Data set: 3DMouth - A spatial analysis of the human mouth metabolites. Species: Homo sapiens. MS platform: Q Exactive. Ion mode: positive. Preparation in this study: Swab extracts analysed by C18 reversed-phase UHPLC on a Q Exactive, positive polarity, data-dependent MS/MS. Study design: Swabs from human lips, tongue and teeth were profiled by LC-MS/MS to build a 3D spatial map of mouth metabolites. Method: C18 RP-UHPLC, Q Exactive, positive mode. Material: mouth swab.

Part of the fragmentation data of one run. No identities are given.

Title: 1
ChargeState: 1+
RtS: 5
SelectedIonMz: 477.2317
Mz: [155.072,173.083,217.110,111.045,389.184,209.985,217.091,141.177,449.505,302.765,157.057,141.929,271.123,111.039]
height: [100,27,22,20,6,6,5,5,5,5,5,5,5,5]

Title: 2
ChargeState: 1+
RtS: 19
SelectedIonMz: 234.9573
Mz: [172.952,207.137,190.963,154.942,211.941,84.960,155.070,193.930,230.881,117.999,99.987,88.076,176.084,163.028,188.927,177.055,173.081,136.933]
height: [100,53,47,21,21,19,19,14,12,11,10,9,9,8,8,8,6,6]

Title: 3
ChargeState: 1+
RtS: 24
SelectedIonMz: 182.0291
Mz: [159.013,113.964,131.974,130.982,116.966,144.997,159.969,160.013,141.959,156.997,158.017,161.009,90.948,136.076,165.066,175.008]
height: [100,43,24,18,14,13,12,11,8,7,4,4,3,3,3,3]

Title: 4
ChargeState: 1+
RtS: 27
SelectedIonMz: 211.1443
Mz: [193.100,175.087,211.147,194.101,149.073,176.090,96.045,193.081,200.919,167.118,165.090,166.112,160.063,193.933,188.925,193.137,205.930,190.935]
height: [100,58,55,43,22,22,16,15,9,9,9,8,7,7,7,6,6,5]

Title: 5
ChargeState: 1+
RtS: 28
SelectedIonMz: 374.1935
Mz: [166.100,149.071,192.080,209.106,167.084,150.075,325.055,210.986,154.941]
height: [100,91,58,39,9,9,6,5,5]

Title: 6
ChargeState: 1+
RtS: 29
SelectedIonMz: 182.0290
Mz: [159.013,113.964,131.974,159.969,130.982,141.959,116.966,144.997,160.014,156.997,90.948,123.092,158.017,161.009,158.977,176.982,136.076,121.076]
height: [100,82,46,23,21,15,14,13,10,7,5,5,4,4,4,3,3,3]

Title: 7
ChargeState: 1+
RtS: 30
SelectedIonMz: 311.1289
Mz: [311.129,205.040,207.038,248.002,266.012,206.046,114.963,87.045,288.932,146.019,238.781]
height: [100,33,16,3,2,2,2,2,2,1,1]

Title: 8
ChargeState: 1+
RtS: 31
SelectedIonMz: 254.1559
Mz: [209.107,192.077,149.071,219.117,193.100,213.923,236.139,175.089,237.127,103.077,193.082,210.109,89.061,195.141,178.100,232.930,237.059,220.118]
height: [100,91,38,37,23,18,17,17,15,11,11,10,10,9,8,7,6,4]

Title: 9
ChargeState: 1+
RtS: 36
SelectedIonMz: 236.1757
Mz: [213.922,207.137,236.175,88.076,201.922,149.071,183.915,203.938,169.933,231.933,155.072,208.143,219.937,214.926,218.133,163.030,84.961,185.931]
height: [100,76,43,32,30,24,24,20,20,17,15,10,9,8,8,7,7,6]

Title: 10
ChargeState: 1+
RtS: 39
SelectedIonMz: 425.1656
Mz: [231.085,217.069,232.088,214.059,218.072]
height: [100,41,12,4,4]

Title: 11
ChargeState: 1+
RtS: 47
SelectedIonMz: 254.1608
Mz: [192.077,209.103,193.081,149.071,210.107,213.922,175.050]
height: [100,61,10,9,8,4,3]

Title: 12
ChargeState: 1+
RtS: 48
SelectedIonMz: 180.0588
Mz: [180.059,130.982,158.977,174.985,111.969,176.981,116.968,163.052,165.036,129.980,139.125,140.107,139.984,129.988,128.987,121.066,156.983,137.073]
height: [100,18,18,15,10,8,6,4,4,4,3,3,2,2,2,2,2,2]

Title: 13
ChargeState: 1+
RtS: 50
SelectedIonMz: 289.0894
Mz: [267.887,187.060,158.120,114.093,265.900,84.961,203.026,277.103,177.044]
height: [100,98,78,29,25,21,20,17,17]

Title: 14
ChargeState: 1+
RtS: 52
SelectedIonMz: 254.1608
Mz: [192.077,209.103,193.083,149.073,213.922,210.107,175.053,193.099,89.061,231.938,103.077]
height: [100,67,12,10,9,9,4,3,3,3,3]

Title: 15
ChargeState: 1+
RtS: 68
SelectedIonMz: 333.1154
Mz: [333.115,140.070,231.087,303.111,175.852,179.033,190.186,139.915,81.990]
height: [100,13,4,2,2,2,2,2,2]

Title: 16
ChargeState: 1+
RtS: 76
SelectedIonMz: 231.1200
Mz: [231.124,214.062,208.958,84.961,171.067,192.914,210.924,204.936,174.129,176.941,171.055,102.972,120.982,213.926,220.909,164.985,215.065]
height: [100,5,5,3,3,2,2,1,1,1,1,1,1,1,1,1,1]

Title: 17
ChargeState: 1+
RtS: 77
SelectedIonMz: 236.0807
Mz: [213.922,201.923,203.938,183.915,169.935,236.085,231.933,155.070,219.937,214.927,84.961,88.077,193.100,173.083,185.931,163.029,177.057]
height: [100,21,19,18,17,14,14,13,10,7,5,5,5,5,4,4,3]

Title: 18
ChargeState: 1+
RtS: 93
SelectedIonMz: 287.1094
Mz: [287.110,237.912,263.910,84.961,265.905,226.895,214.060,154.173,264.912,255.921,123.093,282.888,178.141,85.905,115.935,75.912]
height: [100,21,19,6,6,5,5,4,4,4,4,4,4,4,3,3]

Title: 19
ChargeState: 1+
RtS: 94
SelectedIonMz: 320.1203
Mz: [232.073,214.062,261.135,303.145,303.100,129.053,277.098,87.045,103.057,281.754]
height: [100,64,46,26,25,22,16,15,15,13]

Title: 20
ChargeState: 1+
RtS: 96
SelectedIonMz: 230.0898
Mz: [230.094,84.960,214.059,210.922,208.959,192.914,226.970,102.971,155.976,209.893,148.875,213.068,83.046,83.050,181.112]
height: [100,32,27,23,21,20,5,4,4,4,4,4,3,3,3]

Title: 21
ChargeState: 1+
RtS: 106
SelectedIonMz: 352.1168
Mz: [352.116,171.067,123.093,337.131,283.731,254.038,97.054]
height: [100,5,5,5,5,4,3]

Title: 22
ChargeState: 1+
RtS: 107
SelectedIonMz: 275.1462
Mz: [275.146,275.118,274.096]
height: [100,5,1]

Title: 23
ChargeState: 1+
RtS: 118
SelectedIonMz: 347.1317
Mz: [347.131,245.103,303.108,259.082,215.056,279.082,248.119,139.978,89.060]
height: [100,2,1,1,1,1,1,1,1]

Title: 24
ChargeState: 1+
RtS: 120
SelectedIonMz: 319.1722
Mz: [319.173,303.100]
height: [100,1]

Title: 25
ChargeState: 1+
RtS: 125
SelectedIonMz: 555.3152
Mz: [289.152,290.155,145.076,189.066]
height: [100,19,16,5]

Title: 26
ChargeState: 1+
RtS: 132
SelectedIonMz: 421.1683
Mz: [421.166,140.068,123.093,375.172,333.156,363.166,93.108,394.108,399.817,175.906,75.957]
height: [100,12,3,2,2,2,1,1,1,1,1]

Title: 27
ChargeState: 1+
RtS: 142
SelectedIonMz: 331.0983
Mz: [259.077,286.039,299.115,260.086,304.049,259.051,124.077,142.087,149.061,185.983,309.044,96.082,233.100,163.057,256.026,189.035,149.073,172.004]
height: [100,26,12,8,7,5,4,4,3,3,3,3,3,3,3,3,2,2]

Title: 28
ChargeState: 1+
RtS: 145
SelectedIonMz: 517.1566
Mz: [301.059,319.070,302.062,320.073,273.064,229.038,303.063]
height: [100,38,15,6,3,2,2]

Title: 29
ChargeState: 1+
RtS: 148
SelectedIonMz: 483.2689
Mz: [167.081,83.086,249.159,149.071,168.085,193.097,250.163,121.076,123.092]
height: [100,20,13,12,10,3,3,2,2]

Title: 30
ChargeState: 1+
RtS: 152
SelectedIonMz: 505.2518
Mz: [239.089,289.152,240.092,182.190,290.160,145.075,123.093]
height: [100,25,11,6,5,4,2]

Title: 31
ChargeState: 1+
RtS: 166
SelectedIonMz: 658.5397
Mz: [205.987,175.977,266.049,205.970,135.947,224.000,433.836,153.958,386.693,212.202,204.976,380.035,177.994,115.157,141.186]
height: [100,47,33,14,12,11,10,9,8,7,7,7,7,6,5]

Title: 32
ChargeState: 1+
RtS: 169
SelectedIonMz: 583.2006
Mz: [303.095,304.098,193.097]
height: [100,17,2]

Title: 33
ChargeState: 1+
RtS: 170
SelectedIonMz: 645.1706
Mz: [365.065,191.023,163.028,383.076,366.068,209.033,181.038,192.026,119.002,145.017,384.079,164.031,137.012,84.960]
height: [100,91,56,19,19,17,16,6,5,5,3,3,3,2]

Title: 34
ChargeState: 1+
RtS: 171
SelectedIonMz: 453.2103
Mz: [453.211,337.127,293.137,239.093,338.130,331.126,173.081,155.072,319.122,193.100,145.075,294.145,89.061,217.110,133.088,287.141,332.135,261.138]
height: [100,30,9,8,7,6,6,5,2,2,2,2,2,2,2,2,1,1]

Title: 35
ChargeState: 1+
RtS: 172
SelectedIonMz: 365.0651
Mz: [163.028,191.023,365.065,181.038,209.033,119.002,145.017,84.960,137.012,192.026,100.991,164.031,89.060]
height: [100,99,38,30,19,17,8,8,8,6,6,5,2]

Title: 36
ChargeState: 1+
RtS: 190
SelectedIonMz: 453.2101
Mz: [453.211,337.127,293.137,331.126,338.130,294.140,319.117,239.088,173.081,145.074,155.070,305.153,332.129,217.107,289.042,89.061,337.088,103.077]
height: [100,28,16,10,7,3,3,3,2,2,2,2,2,2,2,2,1,1]

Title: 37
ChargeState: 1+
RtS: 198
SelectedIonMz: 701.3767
Mz: [701.371,393.101]
height: [100,1]

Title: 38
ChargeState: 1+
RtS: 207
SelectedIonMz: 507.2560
Mz: [507.257,507.184,506.255]
height: [100,4,3]

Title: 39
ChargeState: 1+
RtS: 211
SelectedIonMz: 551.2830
Mz: [551.283,282.122]
height: [100,1]

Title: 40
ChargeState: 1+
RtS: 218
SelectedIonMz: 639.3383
Mz: [639.335,331.126]
height: [100,2]

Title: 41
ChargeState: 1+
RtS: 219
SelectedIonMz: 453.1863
Mz: [219.076,155.070,173.081,217.107,261.133,111.044,237.087,220.079,175.050,453.187,281.113,156.073,83.050,89.060,263.102,129.055,218.110,193.097]
height: [100,82,42,32,22,18,15,15,10,9,8,8,6,6,4,4,4,4]

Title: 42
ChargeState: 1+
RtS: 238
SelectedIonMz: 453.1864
Mz: [219.076,155.070,173.081,217.107,261.133,111.044,220.079,237.087,453.186,175.050,281.113,156.073,83.050,435.175,325.139,129.055,263.102,218.110]
height: [100,54,32,29,20,14,14,12,8,7,7,5,5,4,4,4,4,4]

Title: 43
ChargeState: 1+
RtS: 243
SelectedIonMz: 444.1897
Mz: [228.091,155.070,229.091,257.087,164.068,173.073,142.073,258.089,206.078,156.073,259.085,111.044,151.078,275.097]
height: [100,25,24,15,11,8,7,4,3,3,2,2,2,2]

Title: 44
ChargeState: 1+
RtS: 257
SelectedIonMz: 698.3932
Mz: [155.070,173.081,217.107,89.060,111.044,156.073,698.395,261.133,133.086,389.180,433.206,83.050,477.232,174.084,653.337,218.110,137.060,129.055]
height: [100,37,27,24,17,17,12,12,11,11,9,8,7,7,7,7,6,6]

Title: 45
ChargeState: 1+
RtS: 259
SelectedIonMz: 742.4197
Mz: [155.070,173.081,217.107,89.060,742.421,156.073,111.044,261.133,133.086,389.180,433.207,137.060,477.233,129.055,83.050,218.110,697.364,174.084]
height: [100,37,26,25,18,15,15,13,12,9,8,7,7,6,6,6,6,5]

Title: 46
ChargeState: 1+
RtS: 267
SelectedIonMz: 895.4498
Mz: [895.449,155.072]
height: [100,1]

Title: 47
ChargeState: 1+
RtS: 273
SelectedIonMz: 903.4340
Mz: [155.070,217.107,173.081,259.107,433.206,193.097,365.170,111.046,149.071,261.133,649.306,156.076,303.139,581.271,231.113,83.050,260.110,434.210]
height: [100,39,34,30,26,22,20,19,17,11,11,10,7,6,6,6,6,5]

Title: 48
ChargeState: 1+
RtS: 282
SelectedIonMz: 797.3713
Mz: [155.070,259.107,173.081,217.107,797.369,111.044,193.097,156.073,303.134,231.113,433.206,149.071,475.206,213.102,365.170,83.050,260.111,129.055]
height: [100,44,33,27,22,20,15,13,12,11,9,9,8,8,7,7,7,7]

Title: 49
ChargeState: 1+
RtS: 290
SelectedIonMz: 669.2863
Mz: [155.070,219.076,217.107,173.081,389.180,111.044,261.133,433.207,669.287,281.113,325.139,156.073,220.079,237.087,435.175,263.102,218.110,83.050]
height: [100,69,45,41,21,18,17,11,11,11,10,9,9,8,7,7,6,6]

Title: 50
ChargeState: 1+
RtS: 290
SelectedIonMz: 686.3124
Mz: [155.070,219.076,217.107,173.081,669.286,389.180,261.133,433.206,111.044,670.290,281.113,435.174,220.079,325.139,156.073,477.233,237.087,390.184]
height: [100,76,55,42,32,31,23,17,15,14,13,11,11,11,10,10,7,7]

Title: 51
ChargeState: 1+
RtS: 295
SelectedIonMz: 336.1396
Mz: [155.070,336.141,314.128,257.087,235.103,101.060,156.076,111.046,315.129,258.088,83.050,173.085,301.114,217.107,237.106,173.076,250.109,127.077]
height: [100,59,31,27,23,13,11,9,9,7,7,5,5,5,4,4,4,4]

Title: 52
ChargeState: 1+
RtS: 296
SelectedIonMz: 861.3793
Mz: [155.070,219.076,149.071,217.107,259.107,193.097,365.170,173.081,111.044,433.206,213.102,175.087,861.375,261.133,323.113,156.074,175.050,581.270]
height: [100,45,40,39,36,33,31,30,24,18,12,11,10,9,9,9,8,8]

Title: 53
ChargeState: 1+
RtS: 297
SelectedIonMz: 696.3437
Mz: [155.070,649.306,217.107,173.081,650.309,111.044,156.073,218.110,83.050,605.279,651.312,389.180,129.055,174.084,433.207,127.075,261.133,157.075]
height: [100,47,33,25,21,14,14,5,5,5,5,5,4,4,4,4,3,3]

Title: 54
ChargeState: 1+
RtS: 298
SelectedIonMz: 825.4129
Mz: [155.070,173.081,217.107,111.044,89.060,261.133,156.073,83.050,389.180,433.207,129.055,137.060,127.075,133.086,199.096,218.110,174.084,101.060]
height: [100,36,29,17,11,9,9,7,7,7,5,5,5,4,4,4,3,3]

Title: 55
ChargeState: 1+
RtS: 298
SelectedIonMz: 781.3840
Mz: [155.070,173.081,217.107,111.044,156.073,89.060,261.133,83.050,433.206,389.180,129.055,127.075,199.096,137.060,133.086,174.084,781.385,101.060]
height: [100,34,27,16,9,7,7,7,6,6,6,4,4,4,3,3,3,3]

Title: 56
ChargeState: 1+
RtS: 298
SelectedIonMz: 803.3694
Mz: [803.366,155.070,110.072,112.087,155.095,173.083,155.131,217.110,156.076,649.302,153.115,111.046,156.115]
height: [100,4,3,2,1,1,1,1,1,1,1,1,1]

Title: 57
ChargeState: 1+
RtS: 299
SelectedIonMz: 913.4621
Mz: [155.070,173.081,217.107,111.044,89.060,261.133,156.073,133.086,83.050,433.206,389.180,137.060,199.096,129.055,127.075,218.110,101.060,174.084]
height: [100,35,29,15,15,11,8,7,7,7,7,6,6,5,5,3,3,3]

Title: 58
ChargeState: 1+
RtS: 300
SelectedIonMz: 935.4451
Mz: [935.445,155.070,933.453,719.361]
height: [100,1,1,1]

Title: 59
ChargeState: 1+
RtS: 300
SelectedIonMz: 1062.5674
Mz: [155.070,173.081,217.107,89.060,111.044,261.133,133.086,137.060,433.206,156.073,199.096,389.180,83.050,129.055,181.086,127.075,477.232,109.065]
height: [100,38,28,21,15,13,12,8,8,8,7,6,6,5,5,4,4,4]

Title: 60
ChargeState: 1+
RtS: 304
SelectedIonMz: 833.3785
Mz: [155.070,833.377,111.044,173.081,217.107,129.055,229.107,433.207,389.180,156.074,83.050,147.065,101.060,649.305,175.075,199.097,218.110,123.081]
height: [100,68,41,40,39,17,14,13,9,9,8,6,5,5,5,4,4,4]

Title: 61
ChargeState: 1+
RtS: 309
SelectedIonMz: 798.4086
Mz: [155.070,217.107,173.081,693.333,433.207,111.046,261.133,649.307,156.076,389.181,694.335,137.060,199.097,129.055,477.233,127.076,83.051,650.310]
height: [100,30,29,16,16,16,12,10,8,7,6,5,5,5,5,5,4,4]

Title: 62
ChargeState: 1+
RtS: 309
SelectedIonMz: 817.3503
Mz: [155.070,219.076,173.081,450.165,193.100,217.107,149.071,259.108,111.044,365.170,389.181,450.666,261.133,156.074,303.133,817.349,321.145,175.089]
height: [100,54,34,33,30,29,28,20,20,18,15,14,13,12,11,11,10,10]

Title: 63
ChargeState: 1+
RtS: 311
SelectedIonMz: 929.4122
Mz: [155.070,219.076,217.107,173.081,111.044,433.206,261.133,156.073,389.180,649.306,83.050,281.113,129.055,220.079,263.102,435.174,325.139,218.110]
height: [100,42,39,31,18,16,8,8,7,7,6,6,5,5,5,4,4,4]

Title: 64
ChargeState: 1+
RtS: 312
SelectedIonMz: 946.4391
Mz: [155.070,219.076,217.107,173.081,433.207,111.044,261.133,649.306,156.073,281.113,929.411,389.180,83.050,220.080,435.174,129.055,325.139,930.414]
height: [100,44,40,30,21,17,9,9,9,8,7,7,6,6,5,5,5,5]

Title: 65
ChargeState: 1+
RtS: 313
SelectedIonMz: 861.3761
Mz: [155.070,219.076,217.107,149.071,259.107,193.097,365.170,173.081,111.044,433.206,323.113,213.102,175.087,861.375,107.071,231.113,156.073,261.133]
height: [100,44,41,40,38,32,30,30,24,19,11,9,9,9,9,8,8,8]

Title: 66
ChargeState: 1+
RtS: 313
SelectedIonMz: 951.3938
Mz: [951.393,155.070,907.403]
height: [100,2,1]

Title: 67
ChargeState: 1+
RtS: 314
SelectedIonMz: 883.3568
Mz: [883.357,155.070,173.081,217.110,219.076,433.205,111.044,709.316,735.294,389.180,605.284,261.137,435.184,561.263,281.118,736.316,717.295,325.144]
height: [100,18,7,7,7,3,3,3,2,2,2,1,1,1,1,1,1,1]

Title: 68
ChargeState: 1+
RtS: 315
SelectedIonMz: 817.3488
Mz: [155.070,219.076,193.097,217.107,173.083,149.071,259.108,111.044,365.171,389.180,261.133,321.145,817.349,175.089,156.076,303.134,537.244,220.080]
height: [100,46,34,31,29,28,21,17,14,12,12,11,9,9,8,7,7,6]

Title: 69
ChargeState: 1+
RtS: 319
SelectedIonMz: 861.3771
Mz: [155.072,217.107,219.076,259.107,173.083,149.073,365.170,193.097,111.044,433.206,89.061,323.117,175.088,717.271,129.056,241.100,213.104,861.383]
height: [100,38,38,37,34,31,28,28,20,17,9,8,6,5,5,5,5,5]

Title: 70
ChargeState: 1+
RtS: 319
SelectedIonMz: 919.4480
Mz: [919.449,155.073,655.309,103.076,149.075,173.082,401.471,238.177,217.110,398.903]
height: [100,5,5,2,1,1,1,1,1,1]

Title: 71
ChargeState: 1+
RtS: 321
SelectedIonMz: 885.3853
Mz: [155.070,219.076,217.107,173.081,111.044,389.180,433.207,261.133,156.074,325.139,281.113,605.281,83.050,129.055,435.175,263.103,220.080,885.385]
height: [100,46,37,36,17,13,12,11,8,7,6,6,6,6,6,5,5,5]

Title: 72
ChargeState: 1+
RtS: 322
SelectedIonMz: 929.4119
Mz: [155.070,219.076,217.107,173.081,111.044,433.206,156.073,261.133,325.139,649.306,281.113,389.180,83.050,220.079,435.174,263.102,107.071,434.210]
height: [100,46,39,30,19,17,8,8,7,7,7,6,6,6,5,5,5,4]

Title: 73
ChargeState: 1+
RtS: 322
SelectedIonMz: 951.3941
Mz: [951.393,907.405,908.404,155.070,759.341,473.201,689.296,777.351]
height: [100,2,1,1,1,1,1,1]

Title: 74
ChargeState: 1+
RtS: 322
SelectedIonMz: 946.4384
Mz: [155.070,219.076,217.107,173.081,433.206,111.044,649.306,261.133,281.113,156.073,325.139,435.174,484.183,929.411,389.180,220.079,83.050,434.209]
height: [100,46,40,31,21,17,10,10,9,8,7,6,6,6,6,6,5,5]
